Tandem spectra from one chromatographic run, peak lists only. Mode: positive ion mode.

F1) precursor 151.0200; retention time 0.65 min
Strong (above 40% of base peak): m/z 110.009	68.982
Medium (10-40%): m/z 128.017	112.006	86.991	82.013	70.979	69.982	66.019
Weak (below 10%): m/z 130.014	129.019	111.008	104.999	100.021	99.941	96.988	88.993	83.019	68.014	67.023

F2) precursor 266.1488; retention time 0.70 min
Strong (above 40% of base peak): m/z 122.068	104.107
Medium (10-40%): m/z 220.985	218.982	201.974	200.971	183.964	182.961	154.961	127.034	87.042
Weak (below 10%): m/z 184.962	144.046	138.977	60.082

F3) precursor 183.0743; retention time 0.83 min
Strong (above 40% of base peak): m/z 69.034
Medium (10-40%): m/z 99.045	87.044	83.048	73.028
Weak (below 10%): m/z 129.060	111.043	104.111	96.052	95.066	91.054	85.030	61.026

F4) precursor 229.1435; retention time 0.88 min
Strong (above 40% of base peak): m/z 142.087	70.065
Medium (10-40%): m/z 143.089	124.076	114.054
Weak (below 10%): m/z 170.085	168.090	126.091	125.070	123.005	116.067	98.062	84.080	84.051	71.068	68.047	60.080

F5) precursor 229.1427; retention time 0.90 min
Strong (above 40% of base peak): m/z 142.087	70.065
Medium (10-40%): m/z 114.055
Weak (below 10%): m/z 183.096	136.049	124.072	115.057	96.084	95.085	95.048	91.066	85.043	84.080	71.046	60.078

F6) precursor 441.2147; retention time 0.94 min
Strong (above 40% of base peak): m/z 113.071
Weak (below 10%): m/z 357.217	341.111	311.184	193.111	177.052	148.056	129.060	114.063	109.063	98.095	95.062

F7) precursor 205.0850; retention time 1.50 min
Strong (above 40% of base peak): m/z 146.060	144.080	118.066
Medium (10-40%): m/z 170.059	159.091	143.072	142.066	132.081	130.064	117.067	115.056	91.053
Weak (below 10%): m/z 188.076	171.066	160.091	160.037	116.062

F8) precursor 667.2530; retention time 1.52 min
Strong (above 40% of base peak): m/z 205.098
Medium (10-40%): m/z 206.096	188.070
Weak (below 10%): m/z 205.169	163.033

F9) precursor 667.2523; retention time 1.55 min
Strong (above 40% of base peak): m/z 205.096	188.070
Medium (10-40%): m/z 206.095
Weak (below 10%): m/z 189.071	146.060	99.093

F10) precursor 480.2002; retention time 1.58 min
Strong (above 40% of base peak): m/z 147.064	129.056	85.028	71.049
Medium (10-40%): m/z 247.098	179.069	155.066	153.055	137.060
Weak (below 10%): m/z 462.898	309.121	265.111	255.086	222.077	203.068	189.084	164.092	148.079	145.050	135.041	111.047	103.041	99.044	87.048	86.053	83.047	75.042	69.036

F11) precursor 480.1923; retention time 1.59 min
Strong (above 40% of base peak): m/z 147.066	129.055	85.029	71.049
Medium (10-40%): m/z 265.107	247.092	221.079	179.071	148.066	137.061	111.047	69.034
Weak (below 10%): m/z 263.086	203.082	197.080	167.073	165.053	164.095	161.066	155.087	153.127	145.060	130.056	103.037	97.024	84.059	83.048	75.043

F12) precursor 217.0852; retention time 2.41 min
Strong (above 40% of base peak): m/z 144.081	99.044
Medium (10-40%): m/z 155.103	127.073	74.022
Weak (below 10%): m/z 183.101	170.079	145.082	143.055	141.092	138.095	137.096	125.054	123.081	119.087	111.089	97.064	95.047	85.063	81.067

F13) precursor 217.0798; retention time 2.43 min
Strong (above 40% of base peak): m/z 144.081	99.045
Medium (10-40%): m/z 145.070	127.078	123.078	81.071
Weak (below 10%): m/z 183.134	169.075	155.111	147.079	146.072	141.096	137.093	130.072	125.061	97.066	96.075	95.088	93.071	71.047	69.073

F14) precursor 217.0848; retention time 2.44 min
Strong (above 40% of base peak): m/z 144.080	99.044
Medium (10-40%): m/z 155.110	145.081	137.095
Weak (below 10%): m/z 183.103	130.062	127.078	125.058	123.079	103.058	97.064	96.053	95.085	93.068	71.050

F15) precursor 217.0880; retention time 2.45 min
Strong (above 40% of base peak): m/z 144.081	99.042
Medium (10-40%): m/z 145.079	141.089	93.068
Weak (below 10%): m/z 183.197	183.105	146.090	143.075	137.091	127.077	127.053	125.059	123.129	123.076	109.066	95.092	85.064	81.071	74.022

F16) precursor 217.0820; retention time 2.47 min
Strong (above 40% of base peak): m/z 144.081	99.045
Medium (10-40%): m/z 145.082	71.049
Weak (below 10%): m/z 184.114	183.102	169.074	155.102	143.066	141.090	137.093	127.080	125.066	123.087	117.071	97.060	95.085	93.070	74.025	72.048

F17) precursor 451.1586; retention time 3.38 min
Strong (above 40% of base peak): m/z 113.071
Medium (10-40%): m/z 177.055	95.059
Weak (below 10%): m/z 451.160	178.059	149.094	114.072	96.076	84.050

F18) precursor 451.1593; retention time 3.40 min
Strong (above 40% of base peak): m/z 113.070
Medium (10-40%): m/z 177.055	95.061
Weak (below 10%): m/z 434.129	114.071

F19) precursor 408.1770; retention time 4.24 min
Strong (above 40% of base peak): m/z 151.075
Medium (10-40%): m/z 133.065	123.082	105.072
Weak (below 10%): m/z 211.135	169.084	152.084	139.077	135.046	134.086	121.119

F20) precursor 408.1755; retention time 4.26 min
Strong (above 40% of base peak): m/z 151.075
Medium (10-40%): m/z 152.077	133.067	123.078	105.069
Weak (below 10%): m/z 355.184	333.088	277.134	169.087	81.071

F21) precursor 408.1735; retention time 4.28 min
Strong (above 40% of base peak): m/z 151.076
Medium (10-40%): m/z 152.076	133.065	123.079	105.069
Weak (below 10%): m/z 396.064	343.828	313.134	245.024	169.080	121.093	95.086	93.083

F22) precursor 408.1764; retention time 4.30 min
Strong (above 40% of base peak): m/z 151.075
Medium (10-40%): m/z 133.065	123.082	105.071
Weak (below 10%): m/z 313.133	169.081	152.078	127.036	95.084	81.065	79.056

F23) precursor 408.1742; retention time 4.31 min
Strong (above 40% of base peak): m/z 151.076
Medium (10-40%): m/z 123.078	105.070
Weak (below 10%): m/z 169.084	152.079	133.067	124.087

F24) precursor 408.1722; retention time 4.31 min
Strong (above 40% of base peak): m/z 151.076
Medium (10-40%): m/z 133.067	123.080	105.069
Weak (below 10%): m/z 313.148	169.085	152.081	124.085	109.061	107.088	107.046	106.075	95.084

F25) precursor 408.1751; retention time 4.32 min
Strong (above 40% of base peak): m/z 151.076
Medium (10-40%): m/z 133.065	123.081	105.069
Weak (below 10%): m/z 169.082	152.082	108.054	107.055	85.032

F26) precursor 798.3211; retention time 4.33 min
Strong (above 40% of base peak): m/z 408.187	151.076
Medium (10-40%): m/z 409.195	331.136	313.122	133.064
Weak (below 10%): m/z 526.435	391.226	391.155	314.138	295.120	229.106	169.090	153.099	152.075

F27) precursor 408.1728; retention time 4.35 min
Strong (above 40% of base peak): m/z 151.076
Medium (10-40%): m/z 152.080	133.064	123.081
Weak (below 10%): m/z 169.092	109.064	105.072

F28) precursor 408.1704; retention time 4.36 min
Strong (above 40% of base peak): m/z 151.075
Medium (10-40%): m/z 152.077	123.080	105.071
Weak (below 10%): m/z 169.089	133.067	107.055

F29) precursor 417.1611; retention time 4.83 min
Strong (above 40% of base peak): m/z 149.095
Medium (10-40%): m/z 150.102	93.070
Weak (below 10%): m/z 325.136	223.131	219.160	211.117	149.140	141.017	121.099

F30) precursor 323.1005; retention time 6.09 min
Strong (above 40% of base peak): m/z 163.039
Medium (10-40%): m/z 177.058	145.029
Weak (below 10%): m/z 203.110	178.055	164.040	159.074	137.064	135.043	117.030	97.030	85.029

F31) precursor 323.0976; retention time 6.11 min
Strong (above 40% of base peak): m/z 177.055	163.039
Medium (10-40%): m/z 145.027	117.038
Weak (below 10%): m/z 261.097	243.124	241.130	239.178	205.118	178.053	159.103	146.039	145.073	135.044	123.132	119.061	97.026	89.044	85.028

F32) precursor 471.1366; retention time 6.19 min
Strong (above 40% of base peak): m/z 163.039
Medium (10-40%): m/z 164.045	129.055	85.027
Weak (below 10%): m/z 408.211	237.083	181.098	177.050	127.048	123.079	111.039	71.051

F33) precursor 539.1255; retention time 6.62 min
Strong (above 40% of base peak): m/z 377.087
Medium (10-40%): m/z 378.086	177.055
Weak (below 10%): m/z 379.090	253.176	137.062	117.030

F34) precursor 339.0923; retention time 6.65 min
Strong (above 40% of base peak): m/z 177.054
Medium (10-40%): m/z 178.056	145.027	81.031
Weak (below 10%): m/z 305.139	291.079	245.101	231.132	185.090	179.116	179.054	167.104	167.071	165.135	163.119	149.077	146.032	137.061	109.040	97.032	85.064	85.028	69.035

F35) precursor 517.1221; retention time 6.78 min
Strong (above 40% of base peak): m/z 163.038
Medium (10-40%): m/z 177.051	164.042
Weak (below 10%): m/z 445.277	319.206	184.104	164.098	145.019	135.041

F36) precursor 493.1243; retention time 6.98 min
Strong (above 40% of base peak): m/z 331.078
Medium (10-40%): m/z 332.072	177.053
Weak (below 10%): m/z 363.817	287.305	179.061	85.076

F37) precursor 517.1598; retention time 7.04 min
Strong (above 40% of base peak): m/z 177.054
Medium (10-40%): m/z 355.118	327.129	179.076	147.049
Weak (below 10%): m/z 409.285	356.113	355.185	339.113	321.101	269.085	231.066	178.066	163.046	145.030	85.025

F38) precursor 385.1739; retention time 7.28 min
Strong (above 40% of base peak): m/z 303.157	285.145	275.166	257.156	215.145
Medium (10-40%): m/z 349.167	321.175	304.160	261.150	257.200	243.140	233.151	229.158
Weak (below 10%): m/z 367.178	309.180	287.156	276.168	260.163	259.187	258.155	219.093	216.151	213.118	197.129	163.109	161.100	159.087	131.095

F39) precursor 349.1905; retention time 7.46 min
Strong (above 40% of base peak): m/z 147.083	121.065
Medium (10-40%): m/z 213.165	201.126	173.099	161.132	161.097	159.117	149.098	145.100	135.083	131.085	109.100	93.070
Weak (below 10%): m/z 297.186	269.193	241.163	187.151	187.112	171.114	159.084	153.128	153.089	151.072	119.082	113.061	109.078	95.088

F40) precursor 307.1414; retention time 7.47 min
Strong (above 40% of base peak): m/z 147.079
Medium (10-40%): m/z 163.041	148.087	135.081	127.077	121.063
Weak (below 10%): m/z 273.172	261.156	243.143	225.120	205.150	203.141	189.071	171.124	159.078	157.102	155.104	153.097	149.092	145.029	131.090	120.099	97.027	93.069	89.041	83.051

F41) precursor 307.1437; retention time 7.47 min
Strong (above 40% of base peak): m/z 147.081
Medium (10-40%): m/z 163.041	121.064
Weak (below 10%): m/z 261.146	243.140	215.143	201.124	159.120	153.094	148.085	145.029	135.082	133.061	119.083	103.049	97.064	93.070	81.069

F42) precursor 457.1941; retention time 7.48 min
Strong (above 40% of base peak): m/z 191.143	137.097	133.099
Medium (10-40%): m/z 192.146	149.137	138.095	134.102	121.102	107.085
Weak (below 10%): m/z 344.857	317.219	287.152	253.064	231.051	209.150	173.129	163.152	159.036	145.046	135.109	134.158	127.036	109.100	95.050	85.027

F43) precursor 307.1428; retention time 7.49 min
Strong (above 40% of base peak): m/z 147.079
Medium (10-40%): m/z 163.039	121.065
Weak (below 10%): m/z 261.152	243.136	225.124	148.085	135.079	127.075	109.066	93.070	85.066

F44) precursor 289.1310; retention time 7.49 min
Strong (above 40% of base peak): m/z 147.079
Medium (10-40%): m/z 121.064	119.083	107.082	81.068
Weak (below 10%): m/z 213.143	149.095	148.090	146.081	145.074	135.080	133.063	99.046	93.066	85.072	77.036	70.035

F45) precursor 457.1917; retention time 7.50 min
Strong (above 40% of base peak): m/z 191.142	137.096	133.100
Medium (10-40%): m/z 209.148	192.147	149.132	134.106
Weak (below 10%): m/z 361.216	319.037	299.062	288.232	244.137	193.151	185.078	173.126	163.143	147.060	138.103	127.040	122.074	121.102	107.087	107.050

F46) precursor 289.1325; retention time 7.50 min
Strong (above 40% of base peak): m/z 147.081
Medium (10-40%): m/z 148.083	121.065	119.086	93.068
Weak (below 10%): m/z 215.134	187.094	183.114	173.129	159.084	145.074	135.082	117.073	107.047	91.067	85.067	81.069

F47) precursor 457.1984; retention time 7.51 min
Strong (above 40% of base peak): m/z 191.141	137.097	133.101
Weak (below 10%): m/z 293.207	209.154	192.153	173.139	163.156	163.075	149.135	145.104	143.072	138.102	135.082	134.106	127.077	127.047	123.081	109.063	107.090	97.030	95.087

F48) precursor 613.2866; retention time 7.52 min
Strong (above 40% of base peak): m/z 307.156	289.143
Medium (10-40%): m/z 308.153	290.165
Weak (below 10%): m/z 307.302	278.141	261.144	177.054	163.066

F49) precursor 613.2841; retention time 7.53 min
Strong (above 40% of base peak): m/z 307.153	289.142
Medium (10-40%): m/z 308.154	290.142
Weak (below 10%): m/z 372.194	323.226	287.132	261.145	233.133	227.154	205.173	163.037	147.088	147.052

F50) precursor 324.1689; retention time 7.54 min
Strong (above 40% of base peak): m/z 147.080
Medium (10-40%): m/z 289.140	261.153	243.134	163.038	127.075	121.067	93.076
Weak (below 10%): m/z 307.156	291.184	290.142	287.156	262.142	261.255	244.148	197.130	187.140	177.051	167.121	161.092	153.087	153.051	148.092	145.031	135.081	111.093	109.058	97.028

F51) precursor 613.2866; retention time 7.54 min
Strong (above 40% of base peak): m/z 307.154	289.145
Medium (10-40%): m/z 308.171	290.156	261.152
Weak (below 10%): m/z 456.215	406.225	327.112	305.143	291.142	223.126	163.053	97.070

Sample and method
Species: Eremophila simulans
MS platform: micrOTOF-Q II
Preparation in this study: Leaf material extracted (weight normalised), 50% acetonitrile extract, LC-MS/MS on micrOTOF-Q II, used for feature-based molecular networking.
Study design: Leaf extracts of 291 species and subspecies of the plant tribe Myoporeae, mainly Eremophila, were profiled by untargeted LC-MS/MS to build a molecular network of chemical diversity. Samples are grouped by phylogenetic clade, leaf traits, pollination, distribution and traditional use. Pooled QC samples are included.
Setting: eremean
Material: leaf extract
Phylogenetic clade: h12
Study: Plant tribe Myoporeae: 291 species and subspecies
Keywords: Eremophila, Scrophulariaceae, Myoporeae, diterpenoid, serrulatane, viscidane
